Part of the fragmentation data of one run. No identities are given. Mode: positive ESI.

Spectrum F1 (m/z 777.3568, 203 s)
mz = np.array([263.1722, 287.1293, 288.1302, 356.1515, 374.1621, 375.1608, 399.2179, 441.1925, 655.2520, 777.3561])
intensity = np.array([3, 41, 8, 6, 20, 5, 3, 4, 5, 100])

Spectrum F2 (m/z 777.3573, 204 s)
mz = np.array([263.1712, 287.1289, 288.1295, 356.1519, 374.1612, 375.1631, 441.1916, 655.2512, 759.3467, 777.3546])
intensity = np.array([4, 43, 9, 6, 21, 5, 5, 4, 3, 100])

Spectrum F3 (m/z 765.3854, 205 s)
mz = np.array([263.1711, 350.2036, 481.2254, 749.4036, 753.3989, 754.3997, 755.4021, 761.3616, 762.3622, 763.3661])
intensity = np.array([11, 14, 11, 10, 100, 56, 22, 23, 31, 22])

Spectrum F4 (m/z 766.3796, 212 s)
mz = np.array([263.1711, 287.1293, 753.3974, 754.3997, 755.4012, 756.4030, 761.3602, 762.3620, 763.3618, 764.3677])
intensity = np.array([9, 11, 100, 58, 24, 9, 23, 12, 10, 10])

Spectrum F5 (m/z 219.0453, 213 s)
mz = np.array([115.0305, 143.0385, 171.0384, 172.0367, 201.0349, 219.0455])
intensity = np.array([7, 19, 11, 100, 26, 66])

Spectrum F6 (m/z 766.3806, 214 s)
mz = np.array([287.1295, 350.2031, 753.3986, 754.3994, 755.4019, 756.4020, 761.3611, 762.3622, 763.3672, 764.3693])
intensity = np.array([10, 7, 100, 57, 19, 8, 26, 13, 12, 9])

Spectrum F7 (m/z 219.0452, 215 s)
mz = np.array([115.0309, 143.0385, 171.0387, 172.0368, 201.0351, 219.0455])
intensity = np.array([7, 18, 11, 100, 26, 66])

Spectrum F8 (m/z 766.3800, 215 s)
mz = np.array([263.1711, 287.1286, 753.3985, 754.3997, 755.3997, 756.4013, 761.3607, 762.3627, 763.3665, 764.3682])
intensity = np.array([7, 12, 100, 56, 20, 10, 31, 17, 15, 10])

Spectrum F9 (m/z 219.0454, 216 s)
mz = np.array([115.0306, 143.0384, 171.0384, 172.0366, 201.0350, 219.0455])
intensity = np.array([6, 16, 11, 100, 23, 54])

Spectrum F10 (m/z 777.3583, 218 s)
mz = np.array([263.1719, 287.1296, 288.1295, 356.1513, 374.1613, 375.1612, 399.2184, 441.1917, 655.2496, 777.3550])
intensity = np.array([3, 41, 10, 7, 20, 5, 3, 4, 3, 100])

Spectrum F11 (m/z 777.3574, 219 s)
mz = np.array([287.1293, 288.1302, 356.1513, 374.1616, 375.1613, 399.2196, 441.1925, 655.2509, 761.3575, 777.3561])
intensity = np.array([45, 9, 6, 22, 6, 3, 4, 5, 3, 100])

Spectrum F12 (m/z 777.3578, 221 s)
mz = np.array([287.1291, 288.1291, 356.1512, 374.1612, 375.1619, 441.1913, 505.1831, 655.2507, 761.3580, 777.3552])
intensity = np.array([45, 9, 6, 17, 6, 4, 4, 4, 4, 100])

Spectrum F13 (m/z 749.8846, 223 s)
mz = np.array([247.1759, 334.2081, 465.2294, 737.4032, 738.4045, 739.4080, 740.4102])
intensity = np.array([7, 10, 6, 100, 51, 21, 7])

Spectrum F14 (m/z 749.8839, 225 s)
mz = np.array([247.1754, 334.2080, 465.2302, 737.4025, 738.4045, 739.4067, 740.4111])
intensity = np.array([8, 9, 6, 100, 54, 21, 7])

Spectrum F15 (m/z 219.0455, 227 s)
mz = np.array([115.0309, 143.0386, 171.0383, 172.0367, 173.0407, 201.0351, 219.0455])
intensity = np.array([9, 9, 11, 100, 4, 12, 77])

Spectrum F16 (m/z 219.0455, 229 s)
mz = np.array([115.0305, 143.0387, 171.0385, 172.0368, 173.0410, 201.0350, 219.0455])
intensity = np.array([9, 8, 9, 100, 4, 11, 71])

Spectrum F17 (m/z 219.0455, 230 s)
mz = np.array([115.0305, 143.0383, 171.0382, 172.0366, 173.0403, 201.0350, 219.0456])
intensity = np.array([8, 9, 10, 100, 4, 11, 72])

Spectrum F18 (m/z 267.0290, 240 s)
mz = np.array([171.0330, 172.0372, 174.0526, 185.0445, 204.9958, 219.0213, 220.0202, 248.0148, 249.0186, 267.0290])
intensity = np.array([5, 4, 6, 6, 6, 11, 100, 6, 10, 53])

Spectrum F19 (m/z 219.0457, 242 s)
mz = np.array([115.0306, 143.0390, 171.0380, 172.0370, 173.0415, 201.0348, 219.0457])
intensity = np.array([8, 10, 11, 100, 4, 11, 65])

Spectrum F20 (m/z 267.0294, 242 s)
mz = np.array([171.0331, 174.0531, 175.9989, 204.9964, 219.0226, 220.0205, 232.0211, 248.0153, 249.0194, 267.0291])
intensity = np.array([6, 6, 6, 7, 12, 100, 5, 8, 7, 56])

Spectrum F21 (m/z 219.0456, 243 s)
mz = np.array([115.0311, 143.0383, 171.0385, 172.0369, 174.0333, 201.0344, 219.0455])
intensity = np.array([9, 10, 11, 100, 4, 13, 74])

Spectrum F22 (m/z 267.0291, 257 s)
mz = np.array([171.0328, 172.0373, 174.0518, 185.0456, 204.9976, 219.0219, 220.0205, 248.0149, 249.0182, 267.0291])
intensity = np.array([6, 5, 6, 5, 7, 9, 100, 10, 9, 61])

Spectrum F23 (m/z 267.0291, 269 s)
mz = np.array([171.0343, 174.0529, 175.9989, 185.0450, 204.9969, 219.0199, 220.0208, 248.0168, 249.0187, 267.0296])
intensity = np.array([6, 6, 6, 8, 7, 10, 100, 10, 11, 58])

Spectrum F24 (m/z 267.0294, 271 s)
mz = np.array([174.0531, 182.0491, 185.0446, 204.9973, 219.0204, 220.0200, 222.0161, 248.0155, 249.0182, 267.0288])
intensity = np.array([6, 5, 7, 9, 9, 100, 5, 9, 10, 59])

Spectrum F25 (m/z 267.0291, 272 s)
mz = np.array([171.0334, 175.9992, 182.0493, 204.9960, 207.0119, 219.0213, 220.0202, 248.0145, 249.0185, 267.0288])
intensity = np.array([5, 6, 6, 7, 5, 12, 100, 10, 10, 64])

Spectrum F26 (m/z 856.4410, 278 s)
mz = np.array([155.0811, 186.1235, 284.1241, 285.1271, 369.2138, 397.2083, 398.2112, 496.2786, 643.3302, 856.4391])
intensity = np.array([13, 16, 92, 12, 27, 52, 10, 11, 12, 100])

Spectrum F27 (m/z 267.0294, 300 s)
mz = np.array([171.0337, 175.9985, 182.0492, 204.9969, 215.0356, 219.0204, 220.0203, 248.0154, 249.0191, 267.0290])
intensity = np.array([5, 5, 7, 8, 6, 11, 100, 26, 10, 60])

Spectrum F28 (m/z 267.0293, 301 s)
mz = np.array([171.0341, 175.9992, 185.0443, 204.9968, 215.0353, 219.0206, 220.0204, 248.0155, 249.0187, 267.0291])
intensity = np.array([7, 5, 5, 7, 6, 12, 100, 18, 10, 56])

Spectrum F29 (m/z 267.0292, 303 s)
mz = np.array([171.0338, 174.0523, 204.9974, 219.0214, 220.0204, 221.0221, 248.0158, 249.0189, 267.0293])
intensity = np.array([7, 7, 6, 12, 100, 4, 12, 9, 55])

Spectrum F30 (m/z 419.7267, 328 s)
mz = np.array([70.0652, 155.0813, 183.1497, 213.0871, 217.1334, 230.1136, 231.1160, 245.1276, 365.2185, 403.1401])
intensity = np.array([57, 30, 13, 9, 16, 100, 9, 9, 13, 9])

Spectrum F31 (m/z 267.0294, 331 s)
mz = np.array([70.0657, 174.0532, 175.9998, 185.0454, 204.9976, 207.0137, 219.0218, 220.0205, 249.0193, 267.0294])
intensity = np.array([4, 5, 6, 7, 6, 5, 9, 100, 13, 47])

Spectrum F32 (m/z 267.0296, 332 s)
mz = np.array([70.0652, 174.0524, 175.9981, 185.0439, 204.9964, 207.0127, 219.0210, 220.0204, 249.0185, 267.0289])
intensity = np.array([5, 4, 5, 7, 8, 5, 9, 100, 12, 42])

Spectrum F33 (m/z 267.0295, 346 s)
mz = np.array([175.9988, 204.9976, 219.0221, 220.0208, 249.0193, 267.0296])
intensity = np.array([5, 9, 8, 100, 16, 31])

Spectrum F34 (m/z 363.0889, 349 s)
mz = np.array([241.0905, 242.0886, 269.0713, 270.0876, 271.0864, 298.0691, 300.0853, 327.0693, 345.0779, 363.0883])
intensity = np.array([12, 46, 12, 21, 100, 26, 21, 9, 24, 77])

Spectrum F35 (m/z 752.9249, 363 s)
mz = np.array([70.0651, 215.1391, 216.1424, 226.1184, 316.1863, 340.1622, 453.2451, 653.3612, 654.3624, 752.9200])
intensity = np.array([12, 100, 13, 17, 11, 27, 17, 55, 20, 54])

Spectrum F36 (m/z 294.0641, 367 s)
mz = np.array([184.0477, 192.0285, 197.0554, 213.0464, 226.0540, 244.0649, 294.0639])
intensity = np.array([11, 4, 63, 11, 26, 11, 100])

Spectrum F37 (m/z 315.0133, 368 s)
mz = np.array([218.0050, 219.0145, 222.0362, 232.0212, 251.9757, 252.9809, 266.0082, 268.0040, 313.1256, 315.0126])
intensity = np.array([8, 10, 11, 14, 8, 50, 6, 100, 8, 36])

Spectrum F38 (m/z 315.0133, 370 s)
mz = np.array([189.0066, 218.0055, 219.0148, 222.0363, 232.0205, 251.9748, 252.9805, 266.0074, 268.0037, 315.0130])
intensity = np.array([6, 6, 10, 13, 14, 8, 50, 6, 100, 42])

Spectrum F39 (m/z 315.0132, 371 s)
mz = np.array([189.0068, 218.0049, 219.0151, 222.0361, 232.0204, 251.9739, 252.9803, 266.0076, 268.0039, 315.0121])
intensity = np.array([6, 8, 12, 12, 15, 10, 57, 6, 100, 35])

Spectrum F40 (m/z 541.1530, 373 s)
mz = np.array([70.0649, 185.0448, 189.0352, 207.0462, 214.0427, 215.1396, 231.0554, 232.0535, 233.0562])
intensity = np.array([5, 7, 5, 7, 13, 7, 19, 100, 5])

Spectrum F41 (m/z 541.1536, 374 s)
mz = np.array([185.0444, 189.0356, 207.0457, 214.0435, 231.0558, 232.0536])
intensity = np.array([6, 4, 4, 15, 19, 100])

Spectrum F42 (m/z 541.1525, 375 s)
mz = np.array([185.0450, 214.0428, 231.0558, 232.0537, 233.0567, 234.0505])
intensity = np.array([5, 12, 18, 100, 5, 4])

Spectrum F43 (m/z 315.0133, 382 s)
mz = np.array([218.0051, 219.0147, 222.0359, 232.0207, 251.9748, 252.9807, 267.0040, 268.0040, 297.0023, 315.0127])
intensity = np.array([8, 11, 13, 18, 8, 48, 6, 100, 6, 34])

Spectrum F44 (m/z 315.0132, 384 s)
mz = np.array([189.0063, 218.0054, 219.0147, 222.0363, 232.0206, 251.9753, 252.9806, 268.0040, 297.0020, 315.0128])
intensity = np.array([6, 9, 12, 13, 20, 8, 52, 100, 6, 33])

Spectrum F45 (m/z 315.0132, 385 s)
mz = np.array([189.0071, 218.0051, 219.0145, 222.0360, 232.0210, 251.9745, 252.9809, 268.0040, 297.0029, 315.0126])
intensity = np.array([8, 9, 13, 12, 19, 7, 52, 100, 6, 34])

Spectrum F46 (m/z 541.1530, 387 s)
mz = np.array([70.0656, 185.0446, 189.0366, 197.1279, 207.0476, 214.0438, 231.0555, 232.0538, 263.1392, 360.1913])
intensity = np.array([13, 13, 4, 4, 4, 21, 18, 100, 5, 12])

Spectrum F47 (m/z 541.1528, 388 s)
mz = np.array([70.0656, 185.0456, 213.0446, 214.0439, 215.1402, 230.1142, 231.0560, 232.0538, 263.1384, 360.1917])
intensity = np.array([13, 8, 5, 19, 5, 5, 16, 100, 7, 13])

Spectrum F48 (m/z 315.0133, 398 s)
mz = np.array([189.0068, 218.0055, 219.0143, 222.0363, 232.0206, 251.9746, 252.9806, 268.0041, 297.0025, 315.0130])
intensity = np.array([7, 10, 15, 14, 28, 8, 48, 100, 8, 31])

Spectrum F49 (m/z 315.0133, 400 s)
mz = np.array([189.0072, 218.0056, 219.0142, 222.0366, 232.0208, 251.9747, 252.9810, 268.0042, 297.0026, 315.0131])
intensity = np.array([6, 10, 15, 13, 27, 7, 45, 100, 8, 29])

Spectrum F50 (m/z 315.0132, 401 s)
mz = np.array([189.0069, 218.0053, 219.0143, 222.0363, 232.0207, 251.9752, 252.9808, 268.0040, 297.0024, 315.0128])
intensity = np.array([7, 10, 18, 13, 28, 8, 46, 100, 9, 31])

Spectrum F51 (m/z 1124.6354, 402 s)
mz = np.array([342.1810, 344.1819, 455.2662, 472.2410, 583.3253, 584.3290, 781.4610, 926.4970, 927.4991, 1124.6323])
intensity = np.array([11, 12, 10, 5, 22, 7, 9, 23, 12, 100])

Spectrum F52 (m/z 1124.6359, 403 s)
mz = np.array([342.1812, 344.1816, 455.2657, 583.3242, 584.3280, 781.4600, 782.4622, 926.4956, 927.4993, 1124.6322])
intensity = np.array([8, 10, 9, 24, 8, 12, 5, 28, 15, 100])

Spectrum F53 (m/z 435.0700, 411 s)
mz = np.array([340.0526, 341.0508, 369.0510, 370.0496, 385.9936, 387.0602, 388.0607, 399.0478, 417.0569, 435.0680])
intensity = np.array([7, 31, 12, 70, 24, 6, 28, 10, 12, 100])

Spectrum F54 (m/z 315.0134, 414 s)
mz = np.array([189.0065, 218.0052, 219.0141, 222.0360, 232.0205, 251.9747, 252.9805, 268.0038, 297.0026, 315.0123])
intensity = np.array([6, 8, 12, 13, 17, 8, 52, 100, 6, 34])

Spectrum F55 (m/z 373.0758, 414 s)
mz = np.array([256.1144, 276.0664, 277.0754, 291.0891, 323.0750, 326.0665, 329.1514, 330.1568, 358.1474])
intensity = np.array([49, 30, 43, 18, 39, 100, 39, 67, 33])

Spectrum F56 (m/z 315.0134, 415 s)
mz = np.array([189.0066, 218.0052, 219.0143, 222.0360, 232.0205, 251.9742, 252.9805, 268.0038, 297.0023, 315.0124])
intensity = np.array([6, 9, 13, 13, 20, 8, 51, 100, 6, 34])

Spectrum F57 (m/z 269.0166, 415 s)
mz = np.array([205.0020, 218.0049, 219.0164, 220.0242, 221.0134, 232.0200, 238.9691, 252.9803, 253.9927, 269.0158])
intensity = np.array([38, 12, 17, 57, 26, 15, 34, 21, 13, 100])

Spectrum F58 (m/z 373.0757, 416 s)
mz = np.array([230.0997, 256.1149, 276.0667, 277.0740, 290.0805, 323.0769, 326.0659, 329.1494, 330.1567, 358.1464])
intensity = np.array([17, 45, 35, 37, 16, 20, 100, 45, 47, 29])

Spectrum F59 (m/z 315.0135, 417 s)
mz = np.array([189.0069, 218.0054, 219.0144, 222.0363, 232.0206, 251.9743, 252.9807, 268.0040, 297.0024, 315.0125])
intensity = np.array([6, 8, 13, 12, 23, 8, 45, 100, 7, 35])

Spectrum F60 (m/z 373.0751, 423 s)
mz = np.array([230.0985, 256.1147, 276.0667, 277.0741, 290.0820, 291.0898, 323.0752, 324.0780, 326.0654, 327.0692])
intensity = np.array([20, 62, 40, 42, 22, 20, 25, 11, 100, 12])

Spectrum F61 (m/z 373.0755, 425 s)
mz = np.array([230.0985, 256.1147, 276.0669, 277.0746, 278.0809, 290.0839, 291.0901, 323.0754, 324.0761, 326.0655])
intensity = np.array([20, 64, 39, 41, 14, 25, 19, 22, 13, 100])

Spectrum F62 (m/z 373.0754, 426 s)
mz = np.array([230.0990, 256.1147, 276.0663, 277.0744, 290.0829, 291.0898, 323.0757, 326.0652, 327.0695, 355.0634])
intensity = np.array([13, 49, 36, 31, 22, 16, 28, 100, 11, 8])

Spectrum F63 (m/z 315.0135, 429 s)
mz = np.array([189.0068, 218.0056, 219.0132, 220.0204, 232.0206, 233.0272, 252.9805, 268.0039, 297.0022, 315.0128])
intensity = np.array([12, 15, 34, 15, 86, 12, 11, 100, 23, 19])

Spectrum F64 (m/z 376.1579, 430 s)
mz = np.array([105.0331, 300.1510, 329.1481, 330.0594, 330.1557, 358.1467, 359.0579, 376.1571])
intensity = np.array([3, 5, 14, 4, 13, 13, 3, 100])

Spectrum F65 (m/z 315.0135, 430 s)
mz = np.array([189.0070, 218.0058, 219.0138, 220.0205, 222.0365, 232.0209, 233.0275, 268.0041, 297.0024, 315.0131])
intensity = np.array([11, 15, 35, 15, 10, 84, 12, 100, 23, 18])

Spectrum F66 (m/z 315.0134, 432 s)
mz = np.array([189.0067, 218.0051, 219.0133, 220.0205, 222.0363, 232.0207, 233.0272, 268.0042, 297.0027, 315.0131])
intensity = np.array([14, 16, 38, 16, 11, 94, 13, 100, 23, 20])

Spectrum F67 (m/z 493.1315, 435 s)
mz = np.array([370.1140, 398.1148, 399.1136, 427.1129, 428.1108, 445.1239, 446.1222, 447.1256, 475.1201, 493.1296])
intensity = np.array([5, 9, 32, 7, 37, 13, 57, 8, 14, 100])

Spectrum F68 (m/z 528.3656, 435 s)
mz = np.array([70.0656, 154.1227, 171.1491, 227.1176, 229.1543, 255.1128, 283.1076, 323.2326, 341.2430, 342.2467])
intensity = np.array([10, 95, 79, 27, 12, 22, 17, 8, 100, 19])

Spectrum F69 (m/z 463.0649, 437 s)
mz = np.array([172.0377, 200.0328, 201.0353, 219.0463, 227.0152, 245.0255, 387.0571, 416.0550, 445.0529, 463.0628])
intensity = np.array([22, 14, 21, 21, 18, 73, 23, 16, 14, 100])

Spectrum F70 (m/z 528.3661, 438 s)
mz = np.array([154.1227, 171.1492, 172.1338, 172.1525, 227.1189, 229.1544, 255.1130, 323.2338, 341.2432, 342.2468])
intensity = np.array([80, 72, 6, 7, 9, 6, 7, 8, 100, 20])

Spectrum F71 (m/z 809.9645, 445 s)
mz = np.array([263.1384, 360.1918, 361.1953, 493.1265, 809.9604])
intensity = np.array([23, 100, 21, 4, 24])

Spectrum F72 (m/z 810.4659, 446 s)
mz = np.array([263.1392, 360.1917, 361.1952, 459.2571, 810.4613])
intensity = np.array([26, 100, 25, 4, 22])

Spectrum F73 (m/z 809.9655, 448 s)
mz = np.array([263.1397, 360.1921, 361.1948, 459.2595, 809.9628])
intensity = np.array([26, 100, 18, 5, 21])

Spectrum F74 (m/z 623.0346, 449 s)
mz = np.array([331.9541, 393.9703, 413.9789, 415.9722, 455.9869, 475.9944, 477.9888, 540.0048, 558.0173, 623.0306])
intensity = np.array([24, 34, 19, 18, 30, 23, 34, 69, 30, 100])

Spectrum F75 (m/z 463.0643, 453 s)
mz = np.array([172.0372, 200.0329, 201.0355, 219.0461, 227.0146, 245.0252, 387.0569, 416.0547, 445.0526, 463.0629])
intensity = np.array([23, 13, 22, 15, 20, 90, 30, 13, 14, 100])

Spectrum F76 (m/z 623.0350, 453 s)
mz = np.array([331.9543, 393.9699, 413.9775, 415.9732, 455.9864, 475.9920, 477.9892, 540.0061, 558.0164, 623.0313])
intensity = np.array([25, 36, 21, 19, 26, 28, 35, 72, 22, 100])

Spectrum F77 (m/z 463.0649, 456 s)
mz = np.array([172.0372, 200.0331, 201.0358, 219.0458, 227.0152, 245.0253, 387.0568, 416.0541, 445.0521, 463.0631])
intensity = np.array([16, 10, 15, 13, 14, 60, 21, 12, 14, 100])

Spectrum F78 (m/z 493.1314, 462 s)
mz = np.array([398.1140, 399.1132, 427.1131, 428.1119, 429.1155, 445.1236, 446.1221, 447.1264, 475.1209, 493.1303])
intensity = np.array([6, 24, 7, 33, 4, 13, 60, 7, 14, 100])

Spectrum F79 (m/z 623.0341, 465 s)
mz = np.array([331.9543, 351.9610, 393.9712, 413.9775, 455.9877, 475.9944, 477.9879, 540.0065, 558.0150, 623.0304])
intensity = np.array([26, 18, 40, 23, 27, 32, 51, 78, 25, 100])

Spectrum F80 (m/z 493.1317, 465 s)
mz = np.array([398.1140, 399.1131, 427.1127, 428.1115, 429.1149, 445.1235, 446.1222, 447.1258, 475.1206, 493.1304])
intensity = np.array([7, 30, 7, 34, 4, 12, 60, 7, 11, 100])

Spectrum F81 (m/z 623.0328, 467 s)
mz = np.array([291.9391, 331.9539, 393.9714, 413.9765, 455.9878, 475.9930, 477.9894, 540.0072, 558.0173, 623.0317])
intensity = np.array([15, 23, 34, 23, 22, 31, 33, 71, 20, 100])

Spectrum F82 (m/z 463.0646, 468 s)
mz = np.array([172.0368, 227.0148, 245.0251, 263.0359, 386.0583, 387.0562, 388.0594, 416.0549, 445.0526, 463.0629])
intensity = np.array([14, 30, 74, 15, 13, 67, 19, 20, 16, 100])

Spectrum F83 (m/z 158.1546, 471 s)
mz = np.array([102.0916, 158.1541])
intensity = np.array([22, 100])

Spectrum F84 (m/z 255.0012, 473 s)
mz = np.array([174.9955, 176.0031, 203.9945, 205.0015, 206.0072, 224.9550, 238.9757, 239.9774, 253.0052, 255.0006])
intensity = np.array([11, 7, 23, 98, 10, 9, 4, 38, 4, 100])

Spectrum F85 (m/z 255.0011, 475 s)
mz = np.array([174.9957, 176.0026, 203.9955, 205.0015, 206.0069, 206.9858, 224.9541, 239.9777, 253.0048, 255.0004])
intensity = np.array([9, 5, 20, 88, 6, 4, 8, 32, 4, 100])

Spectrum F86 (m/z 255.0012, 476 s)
mz = np.array([174.9952, 176.0032, 203.9954, 205.0016, 206.0065, 206.9969, 224.9540, 238.9739, 239.9772, 255.0008])
intensity = np.array([12, 7, 21, 100, 6, 4, 8, 5, 34, 97])

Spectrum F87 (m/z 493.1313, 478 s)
mz = np.array([370.1144, 398.1151, 399.1136, 400.1169, 427.1135, 428.1121, 445.1243, 446.1227, 447.1263, 493.1302])
intensity = np.array([6, 12, 48, 6, 8, 41, 16, 77, 8, 100])

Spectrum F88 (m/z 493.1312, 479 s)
mz = np.array([398.1137, 399.1130, 400.1179, 427.1123, 428.1116, 445.1229, 446.1218, 447.1248, 475.1191, 493.1298])
intensity = np.array([11, 39, 6, 7, 38, 17, 78, 10, 6, 100])

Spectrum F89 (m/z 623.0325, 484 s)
mz = np.array([331.9533, 351.9592, 393.9703, 413.9767, 455.9900, 475.9932, 477.9907, 540.0065, 558.0174, 623.0311])
intensity = np.array([27, 22, 37, 22, 22, 31, 40, 73, 28, 100])

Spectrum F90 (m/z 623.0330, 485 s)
mz = np.array([331.9532, 393.9724, 413.9764, 415.9712, 455.9872, 475.9948, 477.9904, 540.0056, 558.0167, 623.0315])
intensity = np.array([25, 33, 19, 19, 23, 32, 41, 72, 28, 100])

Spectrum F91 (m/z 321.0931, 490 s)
mz = np.array([230.0617, 245.0846, 273.0858, 274.0840, 275.0876, 303.0817, 321.0929])
intensity = np.array([5, 8, 20, 100, 12, 5, 62])

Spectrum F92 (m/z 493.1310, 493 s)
mz = np.array([399.1136, 428.1110, 445.1223, 446.1218, 447.1245, 475.1201, 493.1292])
intensity = np.array([7, 17, 22, 100, 9, 9, 62])

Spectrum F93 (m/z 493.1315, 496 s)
mz = np.array([428.1113, 445.1246, 446.1221, 447.1255, 448.1193, 475.1198, 493.1308])
intensity = np.array([14, 18, 100, 12, 5, 12, 80])

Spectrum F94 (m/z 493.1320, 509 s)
mz = np.array([399.1140, 428.1112, 445.1241, 446.1221, 447.1251, 475.1194, 493.1297])
intensity = np.array([4, 13, 20, 100, 10, 10, 53])

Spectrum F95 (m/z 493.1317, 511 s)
mz = np.array([399.1126, 428.1115, 445.1247, 446.1218, 447.1254, 448.1204, 475.1193, 493.1296])
intensity = np.array([5, 14, 18, 100, 11, 5, 11, 74])

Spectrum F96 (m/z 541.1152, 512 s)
mz = np.array([70.0657, 88.0763, 105.1024, 117.0910, 447.0970, 476.0952, 493.1071, 494.1062, 523.1047, 541.1127])
intensity = np.array([6, 7, 7, 10, 15, 13, 5, 26, 10, 100])

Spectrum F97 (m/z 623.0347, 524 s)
mz = np.array([331.9554, 351.9593, 393.9702, 413.9785, 455.9892, 475.9939, 477.9899, 540.0065, 558.0162, 623.0306])
intensity = np.array([23, 21, 36, 19, 21, 28, 32, 69, 23, 100])

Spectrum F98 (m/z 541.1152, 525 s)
mz = np.array([105.1023, 117.0906, 175.1331, 233.1749, 476.0951, 494.1053, 541.1124])
intensity = np.array([5, 17, 12, 6, 11, 23, 100])

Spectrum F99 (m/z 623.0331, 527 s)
mz = np.array([331.9536, 393.9707, 413.9771, 415.9728, 455.9881, 475.9940, 477.9893, 540.0039, 558.0163, 623.0317])
intensity = np.array([20, 38, 29, 18, 24, 25, 42, 73, 27, 100])

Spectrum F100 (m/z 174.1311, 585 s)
mz = np.array([118.0683, 174.1311])
intensity = np.array([18, 100])

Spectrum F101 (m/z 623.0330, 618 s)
mz = np.array([331.9540, 393.9695, 413.9772, 415.9716, 455.9880, 475.9952, 477.9899, 540.0057, 558.0176, 623.0311])
intensity = np.array([24, 40, 23, 18, 24, 31, 40, 77, 33, 100])

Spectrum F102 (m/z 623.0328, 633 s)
mz = np.array([331.9532, 393.9698, 413.9760, 415.9726, 455.9878, 475.9944, 477.9901, 540.0062, 558.0164, 623.0316])
intensity = np.array([27, 40, 21, 24, 25, 31, 49, 79, 29, 100])

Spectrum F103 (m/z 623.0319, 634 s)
mz = np.array([313.1823, 331.9535, 393.9699, 413.9769, 455.9872, 475.9934, 477.9894, 540.0056, 558.0164, 623.0312])
intensity = np.array([19, 22, 38, 20, 31, 27, 38, 77, 28, 100])

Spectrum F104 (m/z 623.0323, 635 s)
mz = np.array([331.9536, 393.9707, 413.9762, 415.9724, 455.9868, 475.9948, 477.9906, 540.0067, 558.0164, 623.0320])
intensity = np.array([25, 34, 23, 19, 29, 28, 40, 67, 24, 100])

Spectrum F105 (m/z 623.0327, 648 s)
mz = np.array([331.9544, 393.9706, 413.9770, 415.9727, 455.9873, 475.9950, 477.9899, 540.0057, 558.0169, 623.0313])
intensity = np.array([24, 43, 19, 21, 31, 30, 41, 78, 32, 100])

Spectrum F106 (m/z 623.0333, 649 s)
mz = np.array([331.9539, 393.9699, 413.9771, 415.9736, 455.9877, 475.9928, 477.9891, 540.0065, 558.0179, 623.0313])
intensity = np.array([26, 43, 30, 23, 35, 31, 44, 85, 29, 100])

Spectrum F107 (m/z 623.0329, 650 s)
mz = np.array([331.9536, 351.9596, 393.9699, 413.9762, 455.9872, 475.9930, 477.9885, 540.0046, 558.0173, 623.0314])
intensity = np.array([24, 22, 43, 23, 26, 37, 44, 73, 25, 100])

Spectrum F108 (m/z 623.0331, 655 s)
mz = np.array([281.0998, 331.9537, 367.1373, 393.9718, 455.9887, 475.9941, 477.9907, 540.0066, 558.0173, 623.0308])
intensity = np.array([41, 27, 29, 36, 24, 34, 36, 74, 27, 100])

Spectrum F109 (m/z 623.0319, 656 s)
mz = np.array([281.0996, 331.9532, 367.1363, 393.9708, 455.9869, 475.9935, 477.9883, 540.0067, 558.0178, 623.0314])
intensity = np.array([50, 30, 35, 45, 32, 33, 39, 84, 28, 100])

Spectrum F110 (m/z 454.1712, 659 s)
mz = np.array([85.0647, 95.0848, 99.0441, 167.9932, 168.9964, 169.9885, 195.1381, 269.1754, 362.1237, 454.1716])
intensity = np.array([8, 6, 6, 100, 9, 4, 4, 6, 6, 51])

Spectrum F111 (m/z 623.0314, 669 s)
mz = np.array([331.9540, 393.9703, 413.9776, 415.9726, 455.9880, 475.9935, 477.9904, 540.0066, 558.0172, 623.0320])
intensity = np.array([31, 46, 23, 23, 29, 36, 42, 79, 29, 100])

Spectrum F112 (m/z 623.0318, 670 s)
mz = np.array([331.9533, 393.9705, 413.9763, 415.9721, 455.9878, 475.9933, 477.9899, 540.0059, 558.0164, 623.0306])
intensity = np.array([24, 38, 27, 22, 29, 32, 42, 75, 28, 100])

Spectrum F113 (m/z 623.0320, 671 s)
mz = np.array([331.9539, 393.9701, 413.9776, 415.9728, 455.9873, 475.9933, 477.9892, 540.0056, 558.0162, 623.0320])
intensity = np.array([28, 42, 26, 21, 27, 27, 46, 81, 30, 100])

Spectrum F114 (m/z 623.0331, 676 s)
mz = np.array([331.9536, 393.9706, 413.9772, 415.9721, 455.9868, 475.9924, 477.9892, 540.0052, 558.0172, 623.0316])
intensity = np.array([27, 41, 27, 23, 29, 32, 43, 86, 27, 100])

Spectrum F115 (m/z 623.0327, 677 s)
mz = np.array([331.9540, 393.9701, 413.9761, 415.9729, 455.9863, 475.9935, 477.9896, 540.0059, 558.0169, 623.0319])
intensity = np.array([18, 37, 24, 16, 24, 31, 39, 67, 22, 100])

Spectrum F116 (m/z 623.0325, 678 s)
mz = np.array([331.9531, 393.9708, 413.9772, 415.9726, 455.9867, 475.9930, 477.9894, 540.0058, 558.0168, 623.0309])
intensity = np.array([22, 38, 25, 19, 28, 31, 39, 78, 26, 100])

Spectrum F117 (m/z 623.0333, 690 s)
mz = np.array([331.9545, 393.9710, 413.9765, 415.9741, 455.9893, 475.9935, 477.9905, 540.0060, 558.0165, 623.0322])
intensity = np.array([27, 43, 23, 19, 32, 29, 41, 77, 30, 100])

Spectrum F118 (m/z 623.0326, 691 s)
mz = np.array([331.9542, 393.9714, 413.9764, 415.9741, 455.9872, 475.9945, 477.9897, 540.0068, 558.0168, 623.0306])
intensity = np.array([28, 50, 23, 21, 29, 33, 47, 83, 29, 100])

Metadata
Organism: Burkholderia cenocepacia
MS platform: impact II
Extract: C18 SPE
Medium: M9 minimal medium
Strain: J2315
Method: positive mode, impact II
Genotype: wild type
Title: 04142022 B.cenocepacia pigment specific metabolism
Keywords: Burkholderia cenocepacia, pyomelanin, biotransformation, methylthiolation, SCFM2
Accession: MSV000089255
